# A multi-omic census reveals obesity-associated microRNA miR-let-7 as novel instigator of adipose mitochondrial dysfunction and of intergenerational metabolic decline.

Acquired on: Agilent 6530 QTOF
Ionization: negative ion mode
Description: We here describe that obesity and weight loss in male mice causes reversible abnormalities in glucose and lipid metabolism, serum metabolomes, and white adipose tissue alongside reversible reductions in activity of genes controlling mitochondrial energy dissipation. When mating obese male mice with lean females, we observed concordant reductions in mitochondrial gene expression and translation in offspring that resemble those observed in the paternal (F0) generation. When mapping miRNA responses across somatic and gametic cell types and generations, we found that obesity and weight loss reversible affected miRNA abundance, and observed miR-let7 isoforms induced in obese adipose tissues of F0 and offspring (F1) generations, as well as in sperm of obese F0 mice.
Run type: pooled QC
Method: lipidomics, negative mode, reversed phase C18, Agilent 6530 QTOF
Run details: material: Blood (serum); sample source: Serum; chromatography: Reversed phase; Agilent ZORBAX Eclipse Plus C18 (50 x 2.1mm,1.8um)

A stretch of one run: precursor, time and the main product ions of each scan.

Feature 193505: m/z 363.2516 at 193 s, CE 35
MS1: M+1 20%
mass | I
:-: | :-:
59.0144 | 59
59.0767 | 3
61.9892 | 9
281.2479 | 100
282.2520 | 31
283.2538 | 3

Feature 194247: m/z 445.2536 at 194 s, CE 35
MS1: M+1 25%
mass | I
:-: | :-:
59.0139 | 48
141.0173 | 7
281.2480 | 100
282.2513 | 24
283.2568 | 4

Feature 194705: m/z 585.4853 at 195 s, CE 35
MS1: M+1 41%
mass | I
:-: | :-:
281.2483 | 100
282.2523 | 22
283.2522 | 3
336.2199 | 2
585.4818 | 2

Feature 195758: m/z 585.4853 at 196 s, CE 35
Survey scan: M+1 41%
mass | I
:-: | :-:
281.2480 | 100
282.2522 | 20
283.2518 | 3
336.2185 | 5

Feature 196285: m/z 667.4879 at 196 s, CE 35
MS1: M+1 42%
mass | I
:-: | :-:
59.0144 | 3
281.2481 | 100
282.2511 | 21
283.2530 | 3
363.2522 | 24
364.2510 | 5
585.4886 | 14
586.4852 | 7
587.4970 | 2

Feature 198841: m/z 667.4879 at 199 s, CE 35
mass | I
:-: | :-:
59.0129 | 7
61.9867 | 3
82.9603 | 4
118.9622 | 3
119.0330 | 4
141.0142 | 5
170.1140 | 5
187.0928 | 3
201.0255 | 7
255.2281 | 3
258.9860 | 7
281.2482 | 100
282.2521 | 22
282.3194 | 4
340.9915 | 4
363.2506 | 15
364.2536 | 3
369.3380 | 4
423.2556 | 3
425.1813 | 3
585.4796 | 8
586.4897 | 11

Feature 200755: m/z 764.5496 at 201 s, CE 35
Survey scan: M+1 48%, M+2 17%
mass | I
:-: | :-:
79.9583 | 1
217.0017 | 1
281.2487 | 1
764.5490 | 100

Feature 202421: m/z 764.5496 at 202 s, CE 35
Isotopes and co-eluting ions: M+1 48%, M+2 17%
mass | I
:-: | :-:
59.0130 | 1
68.9945 | 1
116.9715 | 1
119.0319 | 1
192.9501 | 1
210.9490 | 1
217.0028 | 2
259.0027 | 1
274.9572 | 1
281.2426 | 1
291.0855 | 1
299.0045 | 1
340.1946 | 1
340.9917 | 1
363.2497 | 1
412.2667 | 1
439.2385 | 2
480.2686 | 1
518.9265 | 1
520.9073 | 1
521.2225 | 1
764.5490 | 100

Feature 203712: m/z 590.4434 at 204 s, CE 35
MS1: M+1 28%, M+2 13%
mass | I
:-: | :-:
79.9608 | 2
80.9663 | 1
141.0142 | 2
183.0024 | 1
194.9849 | 1
217.0069 | 2
257.2149 | 1
281.2491 | 1
295.2259 | 1
317.2143 | 1
332.2225 | 1
332.2530 | 1
333.2110 | 4
336.2202 | 1
350.2348 | 6
350.2935 | 1
351.2401 | 1
378.2212 | 1
427.2409 | 1
519.3061 | 1
534.3652 | 2
590.4453 | 100

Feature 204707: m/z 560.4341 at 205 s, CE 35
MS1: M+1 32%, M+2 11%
mass | I
:-: | :-:
79.9592 | 2
80.9646 | 3
217.0014 | 2
241.2137 | 1
319.1914 | 2
333.2109 | 2
336.2219 | 1
350.2337 | 1
560.4340 | 100

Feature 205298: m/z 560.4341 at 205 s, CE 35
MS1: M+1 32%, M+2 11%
mass | I
:-: | :-:
61.9909 | 1
79.9560 | 2
80.9663 | 3
141.0155 | 2
207.1683 | 1
217.0048 | 1
319.1926 | 3
320.1927 | 1
333.2137 | 2
333.2856 | 1
336.2185 | 1
361.2369 | 1
560.4335 | 100

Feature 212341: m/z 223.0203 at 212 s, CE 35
mass | I
:-: | :-:
59.0148 | 100
59.0781 | 4
60.0185 | 4
68.9961 | 4

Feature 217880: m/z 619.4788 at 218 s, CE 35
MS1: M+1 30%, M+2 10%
mass | I
:-: | :-:
59.0143 | 1
79.9558 | 1
80.9663 | 1
112.9827 | 1
127.0001 | 1
141.0157 | 1
217.0035 | 5
217.0787 | 1
333.2084 | 1
350.2366 | 11
350.3189 | 1
351.2396 | 15
351.4157 | 1
352.2340 | 7
352.3002 | 1
353.2393 | 2
374.9921 | 1
375.9908 | 1
392.2480 | 2
393.2537 | 3
394.2471 | 1
619.4799 | 100

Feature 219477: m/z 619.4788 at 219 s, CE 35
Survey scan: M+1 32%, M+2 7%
mass | I
:-: | :-:
59.0148 | 1
80.9689 | 1
141.0179 | 1
217.0035 | 5
333.2119 | 2
334.2132 | 1
350.2372 | 10
350.3772 | 1
351.2408 | 11
352.2346 | 6
353.2355 | 1
364.2565 | 1
365.2557 | 1
374.2350 | 1
374.9911 | 2
392.2472 | 2
392.3140 | 1
393.2502 | 4
393.3455 | 1
394.2448 | 2
619.4792 | 100

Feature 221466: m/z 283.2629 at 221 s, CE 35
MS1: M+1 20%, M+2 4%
mass | I
:-: | :-:
59.0159 | 100
59.0452 | 12
59.0706 | 9
61.9860 | 10
81.0347 | 8
83.0480 | 18
87.0509 | 9
89.0259 | 8
112.9838 | 8
119.0366 | 39
120.0361 | 10
121.9993 | 10
123.0186 | 11
141.0130 | 11
145.0484 | 8
263.2404 | 23
265.2457 | 15
266.9728 | 10
267.0862 | 15
268.9361 | 8
281.2479 | 10
283.2635 | 45

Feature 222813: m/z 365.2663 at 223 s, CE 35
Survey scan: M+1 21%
mass | I
:-: | :-:
55.0189 | 3
59.0146 | 59
59.0754 | 2
61.9892 | 9
62.0253 | 2
99.0105 | 8
141.0218 | 3
265.2430 | 2
283.2654 | 100
284.2692 | 33
285.2752 | 6

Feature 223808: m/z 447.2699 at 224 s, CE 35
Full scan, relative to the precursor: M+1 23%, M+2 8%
mass | I
:-: | :-:
59.0147 | 49
59.0766 | 2
60.0188 | 3
61.9879 | 5
99.0087 | 4
141.0168 | 7
283.2641 | 100
284.2682 | 23
285.2735 | 5

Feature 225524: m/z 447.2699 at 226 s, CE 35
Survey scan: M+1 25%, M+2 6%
mass | I
:-: | :-:
59.0151 | 56
59.0765 | 2
60.0184 | 2
61.9878 | 4
78.9587 | 3
99.0105 | 7
112.9830 | 2
141.0161 | 9
200.9483 | 2
283.2645 | 100
284.2688 | 17
284.3453 | 3
285.2690 | 4

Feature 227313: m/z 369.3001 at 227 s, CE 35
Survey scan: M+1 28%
mass | I
:-: | :-:
55.0201 | 43
55.0798 | 2
59.0158 | 10
68.9974 | 4
81.0327 | 3
82.0395 | 2
83.0474 | 3
84.0562 | 3
89.0212 | 3
99.0084 | 100
99.1172 | 3
100.0098 | 9
101.0107 | 4
141.0157 | 2
149.0157 | 3

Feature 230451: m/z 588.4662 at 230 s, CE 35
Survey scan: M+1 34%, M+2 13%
mass | I
:-: | :-:
79.9567 | 1
80.9655 | 1
333.2078 | 2
347.2231 | 1
350.2338 | 1
588.4662 | 100

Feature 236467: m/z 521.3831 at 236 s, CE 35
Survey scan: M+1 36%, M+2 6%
mass | I
:-: | :-:
106.0417 | 7
135.1185 | 2
163.1128 | 100
164.1158 | 17
267.2691 | 8
268.2708 | 3
477.3914 | 2

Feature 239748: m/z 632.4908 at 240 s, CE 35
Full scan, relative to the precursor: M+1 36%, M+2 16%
mass | I
:-: | :-:
59.0157 | 7
60.0121 | 2
61.9836 | 1
61.9954 | 1
89.0285 | 2
96.9613 | 1
141.0156 | 24
141.0769 | 2
141.1419 | 1
163.1097 | 2
191.1410 | 1
217.0029 | 1
223.0155 | 1
232.1387 | 1
297.2804 | 2
358.2472 | 1
364.2516 | 25
364.4193 | 2
365.2543 | 5
366.2531 | 6
406.2610 | 9
632.4933 | 100

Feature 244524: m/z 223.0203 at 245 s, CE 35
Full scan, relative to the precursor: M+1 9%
mass | I
:-: | :-:
59.0144 | 100
60.0180 | 2
68.9959 | 3

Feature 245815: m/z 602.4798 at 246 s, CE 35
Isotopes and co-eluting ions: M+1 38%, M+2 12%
mass | I
:-: | :-:
79.9585 | 1
80.9660 | 2
89.0240 | 1
112.9844 | 1
141.0147 | 1
163.1146 | 1
176.9890 | 1
192.9654 | 1
194.9541 | 1
217.0001 | 2
269.2467 | 1
280.2622 | 1
333.2030 | 1
347.2230 | 1
350.2365 | 1
441.2543 | 1
477.4073 | 1
602.4803 | 100

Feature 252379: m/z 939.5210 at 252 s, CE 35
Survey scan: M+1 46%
mass | I
:-: | :-:
112.9809 | 3
141.0166 | 10
241.0139 | 9
255.2326 | 5
303.2306 | 5
391.2238 | 3
417.2457 | 2
553.2753 | 5
857.5169 | 100
857.7201 | 7
857.8442 | 3
858.0420 | 2
858.5179 | 61
858.7670 | 4
858.8432 | 2
859.5345 | 56
859.7151 | 5
859.8813 | 3
860.5308 | 28
861.5500 | 2
881.5289 | 3

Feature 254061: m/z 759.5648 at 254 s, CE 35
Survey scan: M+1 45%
mass | I
:-: | :-:
78.9576 | 8
122.9826 | 3
168.0430 | 23
685.5276 | 100
685.7327 | 5
685.8237 | 2
686.5298 | 47
686.7302 | 3
687.5363 | 13

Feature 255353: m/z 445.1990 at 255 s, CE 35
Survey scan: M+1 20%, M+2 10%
mass | I
:-: | :-:
59.0150 | 100
59.0776 | 4
60.0169 | 7
61.0155 | 2
61.9906 | 11
62.0124 | 4
89.0194 | 4
141.0154 | 9
149.0027 | 9
201.0251 | 10
205.1608 | 4
283.2636 | 5
355.1687 | 32
355.2961 | 2
356.1718 | 12
385.1735 | 8
386.1741 | 3

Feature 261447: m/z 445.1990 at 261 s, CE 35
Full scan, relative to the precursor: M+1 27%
mass | I
:-: | :-:
59.0149 | 100
59.0670 | 6
60.0195 | 2
61.9908 | 7
78.9575 | 3
96.9697 | 3
141.0168 | 7
149.0023 | 9
198.9689 | 2
201.0220 | 6
202.0263 | 3
205.1570 | 4
217.0047 | 3
281.2510 | 3
283.2545 | 6
355.1671 | 23
356.1696 | 5
385.1777 | 9

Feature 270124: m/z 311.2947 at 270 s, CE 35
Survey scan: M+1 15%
mass | I
:-: | :-:
59.9741 | 4
68.9970 | 7
74.9910 | 100
75.0515 | 6
75.9919 | 7
80.9603 | 7
83.0166 | 5
91.0223 | 91
91.1034 | 7
92.0198 | 4
96.9514 | 3
112.9870 | 8
117.0140 | 3
119.0472 | 9
141.0210 | 6
149.0059 | 8
158.9903 | 7
169.9937 | 4
171.0139 | 6
183.0096 | 12
183.0479 | 4
184.0154 | 6

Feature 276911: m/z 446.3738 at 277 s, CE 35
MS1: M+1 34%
mass | I
:-: | :-:
59.0132 | 53
60.0160 | 13
61.9875 | 18
62.0047 | 7
62.9650 | 11
78.9666 | 7
80.9798 | 11
89.0224 | 9
141.0166 | 8
149.0018 | 10
162.0681 | 23
163.0753 | 100
177.0885 | 16
178.0956 | 14
201.0308 | 13
217.0048 | 20
323.1298 | 7
355.1621 | 15
356.1654 | 13
367.3548 | 17
385.1749 | 14
446.3783 | 91

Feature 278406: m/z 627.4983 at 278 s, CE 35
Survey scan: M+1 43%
mass | I
:-: | :-:
217.0004 | 1
239.2375 | 1
627.4987 | 100

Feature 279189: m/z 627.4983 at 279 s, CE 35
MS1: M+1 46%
mass | I
:-: | :-:
239.2355 | 2
627.4978 | 100

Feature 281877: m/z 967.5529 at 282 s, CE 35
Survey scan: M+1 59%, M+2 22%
mass | I
:-: | :-:
241.0129 | 5
283.2619 | 2
303.2358 | 5
419.2528 | 4
581.3027 | 3
885.5480 | 100
885.9247 | 2
886.5508 | 65
887.5517 | 19
888.5535 | 3

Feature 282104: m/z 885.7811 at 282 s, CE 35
mass | I
:-: | :-:
78.9594 | 11
152.9946 | 23
223.0003 | 17
241.0119 | 100
242.0146 | 7
259.0215 | 7
259.2431 | 6
283.2638 | 74
284.2672 | 12
297.0374 | 12
303.2328 | 95
304.2360 | 24
419.2555 | 64
420.2590 | 17
437.2673 | 5
439.2241 | 9
581.3080 | 60
582.3116 | 21
599.3184 | 12
600.3214 | 4
601.2773 | 10
602.2798 | 5

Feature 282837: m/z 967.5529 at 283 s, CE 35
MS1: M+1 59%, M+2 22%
mass | I
:-: | :-:
241.0131 | 5
283.2635 | 4
303.2320 | 5
419.2586 | 3
581.3058 | 4
885.5463 | 100
886.5504 | 65
886.8969 | 2
887.5511 | 21
888.5539 | 4
888.6263 | 2

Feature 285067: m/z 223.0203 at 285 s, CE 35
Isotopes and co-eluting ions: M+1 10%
mass | I
:-: | :-:
59.0144 | 100
60.0180 | 4
68.9962 | 4
89.0260 | 3

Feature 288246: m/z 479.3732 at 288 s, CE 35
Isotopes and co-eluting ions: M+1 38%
mass | I
:-: | :-:
59.0144 | 16
80.0265 | 13
108.0223 | 70
108.1094 | 3
109.0267 | 2
137.0990 | 10
141.0163 | 3
150.0685 | 5
165.0914 | 100
165.1881 | 4
166.0939 | 18
217.0021 | 3
267.2744 | 2

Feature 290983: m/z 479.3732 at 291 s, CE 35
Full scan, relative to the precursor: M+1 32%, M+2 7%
mass | I
:-: | :-:
59.0151 | 50
80.0275 | 7
83.0484 | 6
89.0221 | 8
108.0232 | 74
108.1071 | 3
109.0224 | 7
113.0210 | 3
121.0999 | 3
137.0963 | 15
141.0157 | 7
142.0508 | 3
150.0676 | 8
151.0557 | 4
155.0650 | 3
165.0921 | 100
165.1988 | 6
166.0947 | 14
209.0816 | 3
216.9997 | 6
397.2262 | 5
398.2317 | 3

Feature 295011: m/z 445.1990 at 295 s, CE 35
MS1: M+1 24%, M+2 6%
mass | I
:-: | :-:
59.0144 | 100
60.0168 | 2
141.0149 | 4
148.9992 | 11
151.0775 | 2
162.0714 | 2
201.0227 | 5
202.9797 | 2
205.1589 | 5
281.2431 | 3
355.1676 | 32
356.1707 | 8
385.1801 | 6

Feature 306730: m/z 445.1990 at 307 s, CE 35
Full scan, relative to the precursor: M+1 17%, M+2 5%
mass | I
:-: | :-:
59.0146 | 100
60.0171 | 3
78.9612 | 4
149.0024 | 5
355.1657 | 26
356.1721 | 6
385.1753 | 5

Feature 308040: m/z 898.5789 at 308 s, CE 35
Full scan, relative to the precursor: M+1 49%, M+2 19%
mass | I
:-: | :-:
59.0142 | 23
141.0165 | 100
141.1119 | 4
142.0198 | 5
742.5399 | 3

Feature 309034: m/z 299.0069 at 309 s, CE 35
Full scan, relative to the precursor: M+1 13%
mass | I
:-: | :-:
59.0146 | 100
59.0809 | 3
112.9879 | 4
119.0367 | 10
141.0115 | 2
147.0685 | 2
156.9837 | 14
173.0084 | 3

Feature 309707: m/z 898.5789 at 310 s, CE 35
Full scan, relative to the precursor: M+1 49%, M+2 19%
mass | I
:-: | :-:
59.0142 | 23
119.0359 | 8
141.0164 | 100
141.1130 | 4
141.1445 | 2
142.0186 | 6
742.5294 | 3

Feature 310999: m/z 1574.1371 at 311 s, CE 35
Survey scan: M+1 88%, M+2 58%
mass | I
:-: | :-:
141.0165 | 2
279.2289 | 7
742.5366 | 83
742.7326 | 4
742.8252 | 3
742.8828 | 2
743.5394 | 36
744.5455 | 6
816.5759 | 100
816.7461 | 8
816.8760 | 2
816.9200 | 2
817.5779 | 53
818.5815 | 14
819.5856 | 3
1500.1051 | 5
1501.1001 | 5
1502.0708 | 4
1502.1305 | 3
1574.1498 | 2

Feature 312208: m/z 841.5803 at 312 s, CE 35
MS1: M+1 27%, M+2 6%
mass | I
:-: | :-:
59.0139 | 13
168.0434 | 3
224.0690 | 3
255.2330 | 34
256.2361 | 23
257.2364 | 3
259.2437 | 4
260.2473 | 3
279.2318 | 2
303.2323 | 100
303.3717 | 4
304.2361 | 81
304.3789 | 4
305.2405 | 9
480.3078 | 8
481.3094 | 12
482.3148 | 3
766.5381 | 4
767.5410 | 61
767.7664 | 3
768.5453 | 22
769.5494 | 5

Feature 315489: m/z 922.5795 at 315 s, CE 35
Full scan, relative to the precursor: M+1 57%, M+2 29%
mass | I
:-: | :-:
59.0142 | 26
119.0356 | 3
141.0164 | 100
141.1448 | 2
142.0204 | 5
303.2314 | 2
767.5358 | 2

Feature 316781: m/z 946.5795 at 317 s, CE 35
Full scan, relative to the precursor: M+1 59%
mass | I
:-: | :-:
59.0139 | 30
141.0171 | 100
141.1039 | 4
141.1432 | 2
142.0209 | 4
790.5421 | 3

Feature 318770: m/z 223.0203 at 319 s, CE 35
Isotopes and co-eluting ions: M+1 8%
mass | I
:-: | :-:
59.0146 | 100
59.0784 | 4
68.9966 | 2

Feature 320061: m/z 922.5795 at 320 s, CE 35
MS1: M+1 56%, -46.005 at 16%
mass | I
:-: | :-:
59.0143 | 25
119.0356 | 2
141.0172 | 100
141.1113 | 4
141.1440 | 3
142.0191 | 4
762.5078 | 2
768.5540 | 2

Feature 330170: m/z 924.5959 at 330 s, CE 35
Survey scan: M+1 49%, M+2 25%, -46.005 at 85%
mass | I
:-: | :-:
59.0142 | 31
119.0336 | 8
141.0173 | 100
141.1055 | 4
141.1538 | 2
142.0171 | 4
762.5026 | 5
768.5505 | 2

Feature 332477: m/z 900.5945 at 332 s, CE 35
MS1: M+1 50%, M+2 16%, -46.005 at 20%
mass | I
:-: | :-:
59.0148 | 32
141.0172 | 100
141.1148 | 4
142.0204 | 5
281.2473 | 2
744.5549 | 4

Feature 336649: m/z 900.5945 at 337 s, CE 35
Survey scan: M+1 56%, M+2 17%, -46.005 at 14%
mass | I
:-: | :-:
59.0142 | 24
141.0168 | 100
141.1152 | 4
141.1433 | 2
142.0201 | 5
744.5602 | 3

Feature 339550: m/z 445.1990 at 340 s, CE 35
mass | I
:-: | :-:
59.0148 | 100
59.0753 | 4
78.9604 | 3
141.0160 | 2
149.0008 | 14
149.0351 | 3
201.0220 | 3
202.9837 | 2
205.1537 | 3
281.2468 | 2
283.2664 | 3
355.1652 | 25
355.2337 | 4
356.1668 | 11
385.1768 | 7
386.1772 | 3

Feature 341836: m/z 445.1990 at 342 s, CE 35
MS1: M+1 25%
mass | I
:-: | :-:
59.0146 | 100
78.9587 | 5
89.0230 | 3
113.0259 | 3
116.9685 | 2
148.9999 | 11
150.0660 | 2
162.0731 | 2
201.0229 | 10
202.0266 | 3
205.1601 | 2
281.2449 | 4
355.1663 | 31
356.1702 | 11
385.1834 | 6

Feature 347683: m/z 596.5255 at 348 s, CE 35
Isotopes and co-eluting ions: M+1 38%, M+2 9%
mass | I
:-: | :-:
59.0150 | 88
59.0764 | 4
237.2218 | 51
237.2839 | 6
238.2227 | 17
254.2504 | 23
255.2399 | 19
263.2371 | 25
264.2406 | 3
268.2580 | 7
280.2639 | 100
281.2679 | 29
296.2567 | 15
488.4775 | 13
489.4821 | 4
504.4781 | 13
505.4861 | 6
506.4931 | 18
507.4930 | 11
507.5815 | 3
536.5016 | 41
537.5066 | 19

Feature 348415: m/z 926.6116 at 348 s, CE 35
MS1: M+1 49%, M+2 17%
mass | I
:-: | :-:
59.0142 | 24
119.0358 | 2
141.0165 | 100
141.1105 | 4
142.0202 | 5
279.2313 | 2
770.5675 | 2

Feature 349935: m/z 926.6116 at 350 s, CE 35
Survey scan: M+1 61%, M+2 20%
mass | I
:-: | :-:
59.0151 | 24
119.0364 | 8
141.0170 | 100
141.1110 | 4
141.1443 | 2
142.0205 | 6
770.5640 | 2
771.5754 | 2

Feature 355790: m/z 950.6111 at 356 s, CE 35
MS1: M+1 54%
mass | I
:-: | :-:
59.0144 | 23
141.0170 | 100
141.1136 | 4
141.1429 | 3
142.0209 | 5
794.5686 | 3
795.5728 | 2

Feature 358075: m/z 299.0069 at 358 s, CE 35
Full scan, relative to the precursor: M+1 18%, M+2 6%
mass | I
:-: | :-:
59.0150 | 100
59.0749 | 5
60.0175 | 6
61.0147 | 3
97.0638 | 2
112.9922 | 3
119.0353 | 19
141.0167 | 3
156.9818 | 19
157.0287 | 3
173.0122 | 6
291.2501 | 2

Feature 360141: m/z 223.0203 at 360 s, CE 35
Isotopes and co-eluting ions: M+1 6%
mass | I
:-: | :-:
59.0145 | 100
60.0184 | 3
68.9946 | 3
89.0245 | 2

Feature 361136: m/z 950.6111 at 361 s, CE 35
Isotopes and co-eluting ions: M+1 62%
mass | I
:-: | :-:
59.0143 | 20
141.0167 | 100
141.1456 | 2
142.0195 | 5
794.5739 | 3

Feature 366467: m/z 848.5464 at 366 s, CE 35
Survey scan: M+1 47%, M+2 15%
mass | I
:-: | :-:
59.0124 | 4
196.0374 | 6
259.2425 | 5
279.2343 | 2
281.2514 | 3
282.2538 | 2
283.2626 | 39
284.2678 | 7
303.2326 | 100
304.2355 | 24
305.2427 | 8
309.2805 | 2
480.3065 | 13
481.3121 | 4
766.5372 | 43
766.7599 | 2
767.5419 | 24
768.5436 | 10
774.5882 | 5

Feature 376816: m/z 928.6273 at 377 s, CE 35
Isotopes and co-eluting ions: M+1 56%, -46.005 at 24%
mass | I
:-: | :-:
59.0144 | 24
119.0345 | 2
141.0167 | 100
141.1080 | 4
142.0177 | 4
772.5870 | 3
